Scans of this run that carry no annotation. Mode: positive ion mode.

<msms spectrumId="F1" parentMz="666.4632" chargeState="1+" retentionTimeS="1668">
<mass>554.3680 497.3110 498.3051 610.4271 542.4940 553.4451 496.3451 553.0850 441.2510 440.1851 184.0470 498.6611 609.4481 442.2610 608.3851 610.8911 606.3350 554.9940 146.8890 552.2730 536.3600 378.9280</mass>
<rel>9999 8798 7133 6103 4065 3352 3003 1722 1680 1146 1119 889 673 660 589 569 559 506 495 486 442 404</rel>
</msms>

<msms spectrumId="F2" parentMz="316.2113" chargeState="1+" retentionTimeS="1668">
<mass>316.2150 216.1760 139.1700 204.1271 140.1400 70.9830 102.0711 56.9481 54.9180 81.0270 121.1221 176.0180 97.0590 203.0760 123.0260 227.0781 68.9420 122.0590 91.0721 158.9911 149.9081 83.0790</mass>
<rel>9999 7529 4143 3630 3462 3073 2973 2837 2512 2431 2385 1842 1828 1766 1688 1666 1570 1562 1405 1200 1133 1100</rel>
</msms>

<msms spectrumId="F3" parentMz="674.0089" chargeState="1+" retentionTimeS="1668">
<mass>314.2550 523.0540 381.7370 550.0120 423.7610 465.8451 522.7030 582.0701 507.7720 550.3920 587.0360 184.1250 397.1930 368.8361 397.6780 527.3370 443.8400 550.8150 340.1750 437.3240 502.9320 396.6700</mass>
<rel>9999 5820 5253 4953 2666 2612 1932 1930 1778 1664 1571 1445 1384 1308 1207 1177 1141 1140 1094 1034 981 980</rel>
</msms>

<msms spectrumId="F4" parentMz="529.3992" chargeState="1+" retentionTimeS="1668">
<mass>184.0341 104.1401 511.4100 102.0971 86.0240 346.3181 258.0550 417.3000 184.9320 473.2590 60.0480 452.3591 124.9910</mass>
<rel>9999 7519 2187 502 417 233 213 149 136 133 129 113 110</rel>
</msms>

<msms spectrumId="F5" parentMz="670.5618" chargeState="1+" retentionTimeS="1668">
<mass>523.4500 397.3590 425.4770 425.1151 411.2820 67.0030 94.9841 119.0510 112.9621 85.0661 652.4330 81.0131 354.8251 123.0710 313.1840 137.0370 495.5470 439.2061 68.9650 385.0760 288.1620 109.1451</mass>
<rel>9999 4641 3225 2270 2060 997 965 820 622 484 474 440 423 420 360 343 333 287 271 267 267 249</rel>
</msms>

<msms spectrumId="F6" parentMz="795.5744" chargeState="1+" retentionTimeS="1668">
<mass>184.0641 654.5760 185.0480 86.0950 736.6171 125.0360 590.6650 146.9520 653.6100 81.0591 612.6221</mass>
<rel>9999 2854 1463 511 412 194 183 146 144 134 130</rel>
</msms>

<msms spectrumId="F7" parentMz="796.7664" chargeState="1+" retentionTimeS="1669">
<mass>183.9310 88.1190 510.4990 105.0230 613.6321 655.6411 526.4200</mass>
<rel>9999 2396 1063 943 265 175 115</rel>
</msms>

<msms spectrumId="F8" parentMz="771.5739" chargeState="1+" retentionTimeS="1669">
<mass>183.9380 184.9450 125.1590 503.3921 502.4140 509.4231 630.6121 508.4720</mass>
<rel>9999 4453 566 313 191 179 174 135</rel>
</msms>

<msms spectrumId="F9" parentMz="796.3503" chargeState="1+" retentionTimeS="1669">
<mass>183.8580 87.0530 104.8500 510.4190 106.0090 127.0551 613.5891 655.6191 185.9040</mass>
<rel>9999 3034 1222 884 275 242 231 206 120</rel>
</msms>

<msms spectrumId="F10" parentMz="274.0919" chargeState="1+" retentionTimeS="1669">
<mass>121.0040 166.9920 150.9581 136.0961 123.1180 197.0121 59.9510 84.0820 149.9741 99.0100 81.0300 109.0040 154.0140 256.1140 122.1041 102.9631 165.9160 257.0301 172.1061 111.9780 214.0520 69.0380</mass>
<rel>9999 2677 2648 2564 2387 2305 2193 2146 1932 1569 1563 1550 1543 1509 1455 1453 1348 1341 1336 1200 1200 1184</rel>
</msms>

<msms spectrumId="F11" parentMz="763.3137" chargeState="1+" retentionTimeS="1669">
<mass>184.1431 185.0681 186.0461 286.2891 639.5800 147.0341 86.1161 746.4010 617.5931 187.0810 125.0531 87.0920</mass>
<rel>9999 3906 2439 774 710 362 332 276 247 217 170 115</rel>
</msms>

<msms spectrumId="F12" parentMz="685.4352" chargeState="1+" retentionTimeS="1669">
<mass>361.0230 359.0511 571.6620 431.1030 359.9180 355.0930 357.0690 429.0150 73.0141 523.4471 225.0090 239.0070 430.0221 221.0821 356.0290 90.9940 537.4530 184.1090 149.0531 166.9640 222.1080 226.9080</mass>
<rel>9999 8817 8056 7416 6000 5707 5351 3518 3347 3344 3147 2724 2700 2390 2351 2099 2010 1953 1846 1795 1689 1615</rel>
</msms>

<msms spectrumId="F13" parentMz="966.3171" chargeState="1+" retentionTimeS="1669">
<mass>355.1210 358.9901 299.1430 429.1380 285.2201 149.0980 415.0610 239.1540 284.8451 340.9910 354.7050 221.2200 167.0710 225.0130 268.9301 223.1331 90.9430 86.0440 281.0290 297.1300 881.2020 344.8400</mass>
<rel>9999 7060 2854 2021 1623 1321 1318 1268 1193 1181 777 746 703 676 590 502 490 456 435 390 374 343</rel>
</msms>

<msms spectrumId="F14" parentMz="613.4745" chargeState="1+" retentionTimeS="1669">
<mass>71.0111 501.3541 557.4481 264.2900 265.1520 95.0340 81.0360 68.9921 445.1980 121.1530 109.0950 93.0431 67.0280 99.0190 356.1940 189.2041 83.0201 135.0640 119.0131 79.0110 281.2030 133.0210</mass>
<rel>9999 3925 2176 913 687 620 587 528 512 466 464 456 409 380 360 356 352 323 312 261 244 220</rel>
</msms>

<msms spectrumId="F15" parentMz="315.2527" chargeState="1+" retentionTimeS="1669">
<mass>216.0780 54.8971 57.0220 140.1230 81.0840 139.1290 102.1040 204.0100 123.1500 203.1470 71.0160 175.9951 226.9341 260.1560 83.0920 121.1270 92.0790 84.9820 98.1331 187.9011 183.0671 149.9681</mass>
<rel>9999 4948 4836 3850 3718 3637 3242 3056 2590 2315 2025 1958 1734 1667 1618 1614 1603 1476 1433 1418 1284 1214</rel>
</msms>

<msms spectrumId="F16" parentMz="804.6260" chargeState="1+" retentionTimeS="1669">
<mass>621.5050 184.0350 551.3900 495.2910 745.5151 607.4850 146.9760 663.5541 86.0601 185.0181 186.0331 599.5450 141.9720 439.1681 389.3051 313.2200 187.1130 489.3671 550.9470 80.9740 416.1800 88.0880</mass>
<rel>9999 5644 4304 4243 3784 3642 2063 2001 1625 1433 1082 1019 776 543 493 374 249 223 184 178 173 157</rel>
</msms>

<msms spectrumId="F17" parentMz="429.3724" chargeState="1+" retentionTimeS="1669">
<mass>165.0670 166.0331 163.1151 205.1420 206.2050 164.0780 56.9250 360.0240 191.0701 177.1210 149.0840 71.0431 220.1411 402.2610 234.1301 202.1431 175.0350 192.0560 85.0970 219.1300 95.0951 178.0920</mass>
<rel>9999 5659 2108 1438 1167 1095 1077 969 954 927 921 890 795 790 614 605 604 591 541 540 528 519</rel>
</msms>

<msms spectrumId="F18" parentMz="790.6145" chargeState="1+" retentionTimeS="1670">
<mass>184.0791 185.0611 186.0670 731.5190 86.0581 262.2770 607.5120 187.0421 147.0421 649.5250 610.5521 188.0051 87.0400 125.0490 585.5771 280.2411 250.1860 104.0850</mass>
<rel>9999 2644 2025 1047 712 470 409 395 271 222 217 179 139 135 126 120 119 113</rel>
</msms>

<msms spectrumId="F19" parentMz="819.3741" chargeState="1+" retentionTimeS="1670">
<mass>760.6990 636.6080 146.9070 184.0531 86.0851 614.6700 759.5861 635.5360 71.0611 85.1161 760.2161 613.6320 185.0720</mass>
<rel>9999 6523 1452 1423 1284 1123 655 574 524 413 274 181 169</rel>
</msms>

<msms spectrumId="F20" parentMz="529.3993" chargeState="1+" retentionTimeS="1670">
<mass>184.0741 105.0690 512.4360 185.0530 264.1890 369.2620 102.1341 418.2631 127.1271 86.0981 474.5150 417.3630 270.2701 471.3100 487.2440 474.2130 81.0901 446.2681 87.0500 347.3890 56.9790 292.3290</mass>
<rel>9999 2602 2583 2456 1715 1621 981 879 635 553 548 546 510 467 414 404 379 366 333 285 256 242</rel>
</msms>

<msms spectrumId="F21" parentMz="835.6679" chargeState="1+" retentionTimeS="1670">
<mass>184.1400 652.6040 185.1071 776.5391 86.0471 147.0090 630.6360 651.5400 125.0471 775.5650</mass>
<rel>9999 1960 1191 1027 693 625 451 243 237 118</rel>
</msms>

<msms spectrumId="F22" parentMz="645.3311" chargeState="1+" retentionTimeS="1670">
<mass>545.3450 627.4041 159.0630 407.0811 339.1350 463.1120 325.0760 323.0380 72.9571 80.9991 75.0260 336.8910 421.2050 463.4620 405.0420 76.9530 90.9790 255.0690 467.1701 549.3860 561.1990 338.7961</mass>
<rel>9999 9096 3977 2074 1817 1728 1466 1446 1175 1169 1110 905 879 818 698 624 534 486 466 452 433 422</rel>
</msms>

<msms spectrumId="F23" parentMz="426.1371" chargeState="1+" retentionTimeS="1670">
<mass>228.9960 270.9620 355.9510 348.9451 101.0500 349.3160 289.0340 71.0410 383.8011 57.0701 408.2851 355.0551 85.0250 417.8380 99.1090 158.9570 94.9520 202.0810 109.1341 370.2140 397.3191 80.9300</mass>
<rel>9999 7060 4133 3232 2278 1597 1300 1280 1174 1031 965 933 801 729 698 645 581 486 453 450 429 427</rel>
</msms>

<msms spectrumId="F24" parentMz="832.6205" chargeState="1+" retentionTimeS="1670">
<mass>649.6060 184.0901 773.5760 832.6310 147.0251 86.0711 627.6080 341.3051 489.2541 124.9461 70.9351 469.1341 185.0430</mass>
<rel>9999 7616 3642 2088 1760 1511 815 462 199 147 120 103 101</rel>
</msms>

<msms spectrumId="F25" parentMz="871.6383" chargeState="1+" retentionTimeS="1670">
<mass>812.5870 688.6450 666.7260 146.9380 86.0571 687.4660 94.9840 81.0510 184.0320 109.0590 811.6310 687.8400 97.0810 111.1321 95.9781 689.4080 665.7601 82.9620 813.3580 135.1110 137.1350 268.0160</mass>
<rel>9999 8759 2496 2389 1721 816 804 773 637 582 438 433 339 322 311 265 255 222 215 193 183 179</rel>
</msms>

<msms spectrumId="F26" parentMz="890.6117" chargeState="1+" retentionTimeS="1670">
<mass>184.0311 587.6220 307.3121 337.3021 185.1931 95.0520 86.0491 502.2261 81.0790 106.9900 97.1160 219.8221 133.1120 123.0331 111.1261 538.2560 507.4061 122.0270 844.4660 120.9750 287.1820 506.1900</mass>
<rel>9999 1824 1588 1020 935 905 709 609 579 528 505 501 452 440 328 327 310 306 293 289 263 256</rel>
</msms>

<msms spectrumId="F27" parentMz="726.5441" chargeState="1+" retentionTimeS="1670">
<mass>184.1170 544.5341 337.1031 668.4860 338.2451 586.3591 364.2021 363.3020 147.0891 86.1010 586.8000 94.9730 543.4611 667.5190 81.0301 82.9670 391.3430 109.0450 227.1281 307.3770 570.2710 149.0260</mass>
<rel>9999 3757 2844 2837 1969 1499 1395 1368 846 756 734 699 696 677 630 499 490 478 475 411 402 399</rel>
</msms>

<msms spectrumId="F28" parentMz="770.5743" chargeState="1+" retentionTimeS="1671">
<mass>183.8980 629.6610 502.3690 508.4520 443.2841 407.3710</mass>
<rel>9999 1396 1348 843 251 135</rel>
</msms>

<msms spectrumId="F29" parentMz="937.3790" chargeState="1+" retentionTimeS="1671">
<mass>184.1180 324.9570 281.1590 296.9360 553.4510 780.3350 682.5441 499.1461 506.3521 552.1760 687.1080 919.7311 173.2251 537.5630 854.1460 623.3771 151.0380 280.8150 625.8930 554.1810 289.9630 86.1110</mass>
<rel>9999 8383 3381 3108 2773 2751 2597 2510 2355 2355 2274 2002 1970 1908 1872 1844 1838 1750 1705 1637 1516 1493</rel>
</msms>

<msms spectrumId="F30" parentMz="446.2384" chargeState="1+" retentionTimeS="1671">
<mass>98.9791 359.8360 204.0630 360.2281 72.9990 203.1190 359.0710 148.9700 342.0251 91.1160 167.0341 205.0501 185.9280 325.8640 167.9790 341.1170 92.0081 343.9110 71.0390 74.0500 225.0600 150.1371</mass>
<rel>9999 5703 2851 2827 2795 2676 2558 1880 1813 1786 1476 1231 917 849 840 802 788 693 686 671 655 637</rel>
</msms>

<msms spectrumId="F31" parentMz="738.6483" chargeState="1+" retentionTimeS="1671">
<mass>184.0121 185.1201 599.4891 681.5480 186.0890 86.1020 363.3010 313.2361 146.9530 535.6860 279.1650 378.3281 557.5651 125.0060 722.8510 337.2440 71.0810 68.9431 118.9370 104.0481 80.9510 121.0521</mass>
<rel>9999 3076 2068 1167 1152 677 632 609 356 335 287 209 184 163 154 144 142 137 130 129 126 105</rel>
</msms>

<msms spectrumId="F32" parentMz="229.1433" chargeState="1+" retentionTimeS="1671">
<mass>100.0620 68.9681 115.0940 114.0990 55.0070 95.0690 88.1060 83.0350 150.9080 108.0970 56.9230 104.9850 109.1060 142.0500 111.0201 101.0000 66.9831 99.1270 97.0620 147.1831 159.0020 169.0221</mass>
<rel>9999 2510 1490 1359 1246 1049 1005 785 716 685 477 471 443 396 340 315 300 287 274 244 216 213</rel>
</msms>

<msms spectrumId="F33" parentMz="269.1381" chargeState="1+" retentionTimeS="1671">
<mass>98.9361 100.0151 56.9601 54.8910 228.0920 158.0610 85.0850 167.9040 71.0480 253.0800 55.9251 199.9870 155.2050 81.0190 153.9480 68.9091 124.9791 104.9010 141.8800 110.9980 93.0071 98.0310</mass>
<rel>9999 6225 4431 3186 2729 2020 1393 1301 1216 1141 1109 1091 944 873 848 828 823 685 685 677 674 651</rel>
</msms>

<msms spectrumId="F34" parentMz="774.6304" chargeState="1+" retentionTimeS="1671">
<mass>184.0491 316.3370 315.3190 385.2430 185.0921 593.5350 314.3180 717.5850 146.9880 392.2820 86.0881 571.5710 592.6440 294.3650 186.0811 511.9580 93.0721 95.0620 469.8890 131.1420 543.8591 79.0110</mass>
<rel>9999 5825 5390 4284 1902 1850 1462 1455 1442 1357 813 590 580 505 497 387 346 311 300 275 244 224</rel>
</msms>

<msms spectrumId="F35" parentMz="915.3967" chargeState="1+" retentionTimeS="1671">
<mass>141.9710 184.1371 143.0350 649.4720 773.6870 88.1161 832.5190 627.4271 529.5411 341.3060 487.5350 249.1250 144.0681 604.1130 832.8980 814.1600 315.1611 248.1120 614.6331 514.7970 402.0840 513.9450</mass>
<rel>9999 3801 3789 3259 3091 2717 2654 2381 1903 1888 1778 1505 1485 1449 1399 1235 1220 1174 1161 1145 1084 1057</rel>
</msms>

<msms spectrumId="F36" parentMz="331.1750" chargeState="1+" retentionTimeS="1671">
<mass>98.9700 271.0050 228.9690 80.9820 117.1090 108.1320 95.1270 54.8980 56.9880 275.1300 70.9680 72.9471 176.9670 83.0370 161.0830 149.0530 257.2790 90.8710 123.0761 171.0670 145.1071 91.9380</mass>
<rel>9999 2293 2070 890 770 751 726 693 690 684 630 540 383 360 351 350 345 330 322 316 301 287</rel>
</msms>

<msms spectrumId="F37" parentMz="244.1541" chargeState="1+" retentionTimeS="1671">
<mass>83.0350 55.0361 72.8921 159.9570 216.0290 112.0021 81.0200 57.9590 114.0030 84.9340 69.0880 55.9830 129.9831 141.9200 226.1651 154.9740 103.0281 56.9490 161.9421 141.0391 157.9661 162.9030</mass>
<rel>9999 8857 2408 1791 929 597 402 367 360 350 322 279 273 265 259 258 252 234 202 178 173 170</rel>
</msms>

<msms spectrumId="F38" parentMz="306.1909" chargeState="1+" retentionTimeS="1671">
<mass>99.0201 165.1560 88.0710 54.9200 73.0370 163.9360 56.9940 264.0080 143.1430 113.0930 85.0620 89.0030 200.9540 162.1891 260.2120 112.1061 136.9870 288.2230 176.2221 118.9020 135.1190 192.0680</mass>
<rel>9999 1060 1016 777 591 558 442 421 386 360 289 274 241 236 220 216 206 205 203 201 193 173</rel>
</msms>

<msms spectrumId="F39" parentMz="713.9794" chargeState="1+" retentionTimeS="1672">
<mass>508.9471 424.8401 466.8560 382.7791 576.8831 512.7690 603.9661 354.7300 439.7970 481.8920 589.9761 540.7120 398.7990 562.9581 541.1120 425.4861 520.0751 470.6660 397.8670 525.1420 440.3930 482.8491</mass>
<rel>9999 9823 8305 6347 6284 5527 3884 3247 3115 3091 2512 2389 1824 1804 1608 1564 1360 1301 1159 1135 1031 967</rel>
</msms>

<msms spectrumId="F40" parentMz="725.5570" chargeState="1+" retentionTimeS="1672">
<mass>542.5931 666.5500 362.2450 361.2310 146.9880 365.3011 184.0441 520.5330 266.3330 601.5430 133.0490 502.4290 71.0400 135.0200 364.0600 91.0281 128.9090 618.4431 80.9750 119.0000 584.5970 267.2350</mass>
<rel>9999 6401 1647 1384 1339 655 489 417 371 322 298 298 273 268 268 243 220 212 204 204 204 201</rel>
</msms>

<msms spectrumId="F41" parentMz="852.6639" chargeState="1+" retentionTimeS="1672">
<mass>184.0851 184.9801 186.0081 198.1000 187.1190 85.9810 669.6980 125.0200 87.0950 389.4061 596.2140 512.2950 283.9960 793.7090 147.0360 570.4120</mass>
<rel>9999 3610 2507 846 490 438 373 260 258 168 135 112 106 104 102 100</rel>
</msms>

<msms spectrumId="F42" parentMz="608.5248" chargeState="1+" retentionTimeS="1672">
<mass>496.3760 552.3260 495.2910 440.2050 439.1430 313.3210 551.3900 573.5460 384.1151 495.8570 383.1331 337.3760 339.4070 311.1790 135.1511 81.1170 369.3850 184.0930 439.5260 225.0280 553.0331 526.7170</mass>
<rel>9999 4294 3191 2712 1003 753 606 561 452 368 284 281 270 235 179 177 169 157 139 139 128 116</rel>
</msms>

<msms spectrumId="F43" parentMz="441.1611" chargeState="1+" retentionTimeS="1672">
<mass>99.0171 352.0910 385.1591 329.0850 384.1530 159.0771 56.9550 381.1610 109.1260 370.7191 135.0700 181.0670 97.1070 328.1350 71.0180 111.0290 341.3480 81.0640 265.2110 356.9700 423.3690 153.1160</mass>
<rel>9999 4333 2184 1291 1166 1037 915 699 534 526 514 489 482 465 462 400 392 388 387 387 386 359</rel>
</msms>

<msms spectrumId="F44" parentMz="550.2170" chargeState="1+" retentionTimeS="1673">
<mass>384.8300 497.3401 426.8170 468.8800 356.7910 240.1610 441.2190 496.3080 222.0200 239.0280 241.0950 440.2580 223.0910 221.1190 242.0760 301.1890 297.8860 372.1031 225.0051 227.0661 299.9730 510.8670</mass>
<rel>9999 6191 5634 3864 3064 2517 2440 2397 2162 2087 1952 1920 1219 1160 1127 1055 983 970 967 947 947 853</rel>
</msms>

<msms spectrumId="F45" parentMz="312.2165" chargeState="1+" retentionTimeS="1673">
<mass>222.0880 57.0220 239.8420 240.1830 221.1570 239.0390 249.1821 226.0141 267.1210 225.0650 73.0150 277.2650 165.1610 90.9140 148.9920 147.0290 238.2530 97.0310 123.1080 69.0320 193.1171 83.0350</mass>
<rel>9999 8950 8487 7333 6414 6333 5938 4361 3924 2666 2632 2605 2103 1913 1756 1647 1263 1220 1219 1109 1020 1011</rel>
</msms>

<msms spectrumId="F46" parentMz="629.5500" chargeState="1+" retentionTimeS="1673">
<mass>95.0670 81.1001 109.0731 71.0451 97.0770 67.0691 107.1141 163.1091 121.0940 83.1060 79.0761 123.1630 267.2830 69.0661 111.1230 91.0680 135.1460 105.0971 289.2080 137.0231 119.0551 145.0870</mass>
<rel>9999 7918 5275 5082 4642 4477 4066 3877 3637 3383 3109 3054 2831 2189 2139 1908 1744 1693 1693 1569 1439 1296</rel>
</msms>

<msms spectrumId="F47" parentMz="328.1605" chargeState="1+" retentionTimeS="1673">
<mass>239.1040 221.1260 225.0960 98.9940 56.9310 232.9641 72.9220 85.0501 252.1071 233.9300 90.9890 153.1780 95.0940 71.0191 153.9450 176.1600 88.0100 282.0271 251.1410 101.9790 244.1381 275.0890</mass>
<rel>9999 6829 2980 2237 915 878 659 583 577 550 526 518 416 415 414 405 390 338 302 285 263 263</rel>
</msms>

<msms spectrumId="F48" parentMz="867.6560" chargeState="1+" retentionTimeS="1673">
<mass>184.0460 185.1280 186.1991 782.4720 86.0960 506.3130 723.9030 599.4810 782.8871 577.7081 509.2401 809.5270 684.6140 585.3160 554.6440 146.8611 177.1670 285.9670 653.7110 329.2710 810.0150 723.4540</mass>
<rel>9999 3298 2549 1439 1177 1110 917 903 799 651 583 571 509 507 465 464 439 435 434 431 402 398</rel>
</msms>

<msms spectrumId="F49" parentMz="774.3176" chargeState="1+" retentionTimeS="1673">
<mass>316.3271 315.3550 184.0851 385.2761 314.3890 593.5350 185.0630 147.0460 717.6260 392.3290 510.9060 86.0911 571.5580 468.8240 384.7570 578.9340 426.7420 716.0571 605.9770 542.9550 314.9720 85.0360</mass>
<rel>9999 8271 7426 2927 2174 1587 1463 992 973 778 713 622 571 505 469 445 436 426 377 347 280 250</rel>
</msms>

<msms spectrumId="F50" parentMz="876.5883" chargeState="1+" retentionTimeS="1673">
<mass>184.0381 185.0750 817.6130 162.9061 86.1060 186.1660 693.6780 124.9251 808.6661 102.0410 655.5100 625.4870</mass>
<rel>9999 1841 1749 997 891 543 335 229 214 144 136 134</rel>
</msms>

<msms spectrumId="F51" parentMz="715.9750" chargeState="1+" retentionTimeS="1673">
<mass>510.9280 426.8380 384.7510 468.9080 578.9050 606.0530 441.7980 483.8430 514.7640 591.8511 543.1201 356.9510 564.8610 399.8401 467.9140 564.0100 521.8610 542.7340 472.9550 536.9130 425.8100 538.0110</mass>
<rel>9999 7924 7655 6489 6318 4343 3386 3164 2649 2068 1792 1712 1636 1594 1213 1187 1180 1166 934 871 848 842</rel>
</msms>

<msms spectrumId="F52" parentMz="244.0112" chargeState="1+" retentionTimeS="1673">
<mass>83.0800 55.0410 73.0340 159.9740 215.9650 111.9600 226.1430 157.9200 129.9330 169.8820 84.9300 198.2171 132.0560 188.0841 58.0000 121.0810 114.0630 162.0830 233.8800 213.8911 186.0111 95.0100</mass>
<rel>9999 7944 2396 942 626 445 305 273 253 235 226 201 198 197 187 170 166 163 151 142 134 122</rel>
</msms>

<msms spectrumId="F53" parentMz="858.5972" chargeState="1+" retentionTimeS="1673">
<mass>675.5650 184.1450 799.5920 147.0000 653.6820 86.1180 283.9290 123.0810 104.0171 315.1620 487.0770 504.6100 322.1280 660.8410 94.9970 478.3470 427.2591 506.5150 515.3200 532.1130 109.0430 443.3140</mass>
<rel>9999 4863 4653 1699 1643 995 703 403 348 336 335 331 330 290 259 256 247 214 206 204 203 203</rel>
</msms>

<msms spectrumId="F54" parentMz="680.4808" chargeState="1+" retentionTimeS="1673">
<mass>609.4890 553.3190 497.2950 665.4720 552.2651 496.3140 609.0180 495.2220 608.3000 118.9760 221.1060 646.4570 549.3740 469.0560 550.9490 441.3500 551.3980 383.2570 148.8750 662.3890 411.1190 608.6780</mass>
<rel>9999 7524 5078 4462 4006 3325 1271 1090 1024 944 825 737 728 713 703 700 698 673 664 649 636 624</rel>
</msms>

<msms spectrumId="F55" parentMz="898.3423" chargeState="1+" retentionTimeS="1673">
<mass>184.0321 125.0141 86.0590 492.3630 839.4001 781.3880 94.9610 784.6281 365.3360 839.7580 821.0660 722.4390 397.1230 285.9880 880.1600 235.8750 147.0780 284.2070 104.0940 613.9260 271.1411 486.0460</mass>
<rel>9999 4738 2118 1078 792 674 654 618 594 573 547 516 460 450 432 415 412 403 385 338 327 323</rel>
</msms>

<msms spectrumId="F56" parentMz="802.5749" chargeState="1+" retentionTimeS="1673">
<mass>184.1290 185.0930 678.6151 186.0950 146.9821 86.1040 124.9520 619.3461 385.2830 656.4060</mass>
<rel>9999 2646 1037 905 450 441 158 152 116 115</rel>
</msms>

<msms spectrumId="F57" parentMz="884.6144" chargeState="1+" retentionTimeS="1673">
<mass>701.6091 825.6981 884.6270 86.0731 184.1110 147.0650 284.0010 702.0830 679.5590 94.8980 502.4110 486.3120 518.3331 367.1470 222.1200 504.1380 197.2500 306.0210 404.9210 745.6630 534.3550 291.0360</mass>
<rel>9999 3281 2868 1899 1318 1225 788 619 516 509 373 349 341 338 328 327 291 282 282 267 266 261</rel>
</msms>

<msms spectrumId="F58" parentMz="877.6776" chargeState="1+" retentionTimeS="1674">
<mass>184.0260 818.6110 185.1681 162.8541 186.0140 87.1150 817.7141 694.4710 163.8160 626.4921 809.6060 291.2010 146.8510 109.1230 750.4531 706.2850 818.1340 515.3750 656.5480 760.5360 478.5500 200.9220</mass>
<rel>9999 5502 2251 2185 1108 784 659 643 583 560 389 309 304 278 276 263 262 248 237 234 230 226</rel>
</msms>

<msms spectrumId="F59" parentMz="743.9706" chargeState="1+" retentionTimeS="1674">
<mass>184.0901 537.9791 619.9641 510.8370 453.8070 495.8801 411.7710 426.8080 468.7831 86.0350 537.3760 577.9590 509.9341 536.8530 441.8990 482.9930 538.5480 440.7480 185.0021 398.8921 399.7851 524.9120</mass>
<rel>9999 2455 2378 2213 1170 1147 837 696 486 388 292 291 290 289 287 279 272 256 242 239 234 225</rel>
</msms>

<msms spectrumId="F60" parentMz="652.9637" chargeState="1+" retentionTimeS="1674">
<mass>553.9810 526.9780 469.9430 511.8330 427.8681 637.5301 119.1220 122.9480 341.2771 81.0660 82.9681 91.0140 581.2600 105.1050 385.7120 485.1040 117.0330 586.1161 554.6600 133.0750 400.7030 442.6920</mass>
<rel>9999 8290 8031 5878 5063 3889 3806 3442 3156 2888 2854 2790 2646 2458 2458 2069 2001 1998 1797 1700 1678 1672</rel>
</msms>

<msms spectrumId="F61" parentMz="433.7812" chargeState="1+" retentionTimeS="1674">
<mass>99.0020 202.0481 334.7861 211.0270 102.1030 123.0571 284.0640 184.0400 74.9250 322.7241 193.1780 384.7540 213.0381 81.0240 233.9791 302.1080 111.9090 163.9411 223.7940 227.9090 243.0460 144.9630</mass>
<rel>9999 3383 3308 2739 2140 1832 1443 937 816 743 685 595 589 547 437 358 342 329 318 317 312 300</rel>
</msms>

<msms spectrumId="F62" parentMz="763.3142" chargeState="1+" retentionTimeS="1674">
<mass>184.0020 387.2371 185.0291 623.5640 186.0650 378.3400 146.9840 287.2061 581.4791 607.3960 705.6040 194.9340 121.0620 663.4800 286.2440 80.9920 135.0321 85.1090 640.7100 86.0280 187.0310 131.0730</mass>
<rel>9999 7616 3010 2783 2671 1360 882 569 561 557 505 496 496 448 433 370 360 318 306 258 252 249</rel>
</msms>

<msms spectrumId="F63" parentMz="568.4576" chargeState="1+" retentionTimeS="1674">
<mass>368.3630 550.5811 284.3441 184.0900 123.1391 266.2150 540.7391 394.3361 104.1440 515.5290 532.6810 328.3350 497.4651 533.1910 241.1551 193.2411 95.0820 167.1871 356.1300 85.0700 416.2670 265.1711</mass>
<rel>9999 4125 2453 1653 1347 770 730 715 642 574 565 423 415 388 304 286 286 283 269 268 263 262</rel>
</msms>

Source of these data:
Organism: Homo sapiens
Mass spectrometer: Orbitrap Eclipse
Sample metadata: method: MS/MS in quadrupole linear ion trap; material: plasma (NIST SRM 1950 reference material)
Dataset: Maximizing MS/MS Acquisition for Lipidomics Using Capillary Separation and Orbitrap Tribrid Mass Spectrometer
